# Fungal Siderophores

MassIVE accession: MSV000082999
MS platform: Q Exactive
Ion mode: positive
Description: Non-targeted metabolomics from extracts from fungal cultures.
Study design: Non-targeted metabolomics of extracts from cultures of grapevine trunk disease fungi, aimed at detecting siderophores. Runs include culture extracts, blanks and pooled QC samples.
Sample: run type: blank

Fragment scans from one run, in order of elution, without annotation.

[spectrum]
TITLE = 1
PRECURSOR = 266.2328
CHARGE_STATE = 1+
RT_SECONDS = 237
peak_mz,height %
173.154,100
115.112,89
249.206,58
117.091,36
101.096,5
87.044,5

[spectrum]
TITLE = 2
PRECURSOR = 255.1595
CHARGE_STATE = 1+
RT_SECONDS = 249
peak_mz,height %
195.138,100
109.101,13
255.160,13
139.076,12
149.133,11
151.148,10
167.143,9
137.096,6
95.086,4

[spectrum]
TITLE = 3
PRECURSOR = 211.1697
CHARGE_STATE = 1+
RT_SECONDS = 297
peak_mz,height %
97.065,100
211.170,76
155.107,44
85.029,25
137.096,17
115.112,17
193.159,14
141.091,9
123.080,6
109.102,6
97.101,5

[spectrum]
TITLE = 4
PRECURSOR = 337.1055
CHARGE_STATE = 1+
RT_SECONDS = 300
peak_mz,height %
337.106,100
101.471,2

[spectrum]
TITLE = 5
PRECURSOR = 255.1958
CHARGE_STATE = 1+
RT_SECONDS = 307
peak_mz,height %
255.196,100
123.081,14
139.112,12
171.138,10
95.086,4
155.107,4
237.186,3
121.102,3
127.838,3

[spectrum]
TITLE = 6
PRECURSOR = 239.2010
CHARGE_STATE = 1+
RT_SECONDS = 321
peak_mz,height %
99.044,100
239.201,78
139.112,27
127.075,20
101.096,19
85.029,19
221.191,12
97.065,11
89.060,9
83.086,8
167.144,7

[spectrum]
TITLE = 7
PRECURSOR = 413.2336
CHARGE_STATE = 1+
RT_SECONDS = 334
peak_mz,height %
413.234,100
301.109,46
242.096,27
188.983,16
115.076,3
82.945,3
90.977,3
201.862,2

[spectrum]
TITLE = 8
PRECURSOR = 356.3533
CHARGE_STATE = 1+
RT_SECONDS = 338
peak_mz,height %
338.342,100
321.315,36
83.086,29
97.101,28
303.305,24
95.086,22
135.117,20
81.070,18
109.101,17
111.117,16
121.101,16
149.133,13
123.117,11
114.092,10
111.081,10
100.076,9
107.086,8
128.107,8
125.096,7
310.309,7
97.065,7
85.102,7

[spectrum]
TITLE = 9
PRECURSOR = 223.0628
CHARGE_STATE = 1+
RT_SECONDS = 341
peak_mz,height %
223.065,100
158.973,24
89.060,23
140.961,18
91.911,18
112.120,12

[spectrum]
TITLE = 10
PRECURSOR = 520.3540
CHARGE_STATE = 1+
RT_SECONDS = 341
peak_mz,height %
363.172,100
299.062,50
300.064,44
307.110,41
251.047,34
419.238,31
167.055,31
91.057,23
149.045,9
199.095,7
323.277,7
202.895,6
86.920,6
75.912,6
100.851,6

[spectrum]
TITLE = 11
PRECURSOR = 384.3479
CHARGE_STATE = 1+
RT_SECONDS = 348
peak_mz,height %
338.342,100
321.316,32
97.101,27
83.086,23
303.305,20
95.086,19
135.117,17
81.070,17
109.101,15
111.117,13
121.101,12
149.133,11
114.091,10
100.076,9
123.117,7
111.081,7
97.065,6
128.108,6
163.149,6
85.101,6
125.096,6
93.070,6

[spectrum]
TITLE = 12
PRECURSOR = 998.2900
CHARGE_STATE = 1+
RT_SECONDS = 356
peak_mz,height %
355.071,100
299.061,68
359.029,65
285.010,64
91.058,60
167.056,23
371.102,23
429.089,23
225.044,21
223.064,16
149.045,14
281.051,11
268.979,10
239.095,10
373.082,10
341.018,5
344.980,4
342.998,4
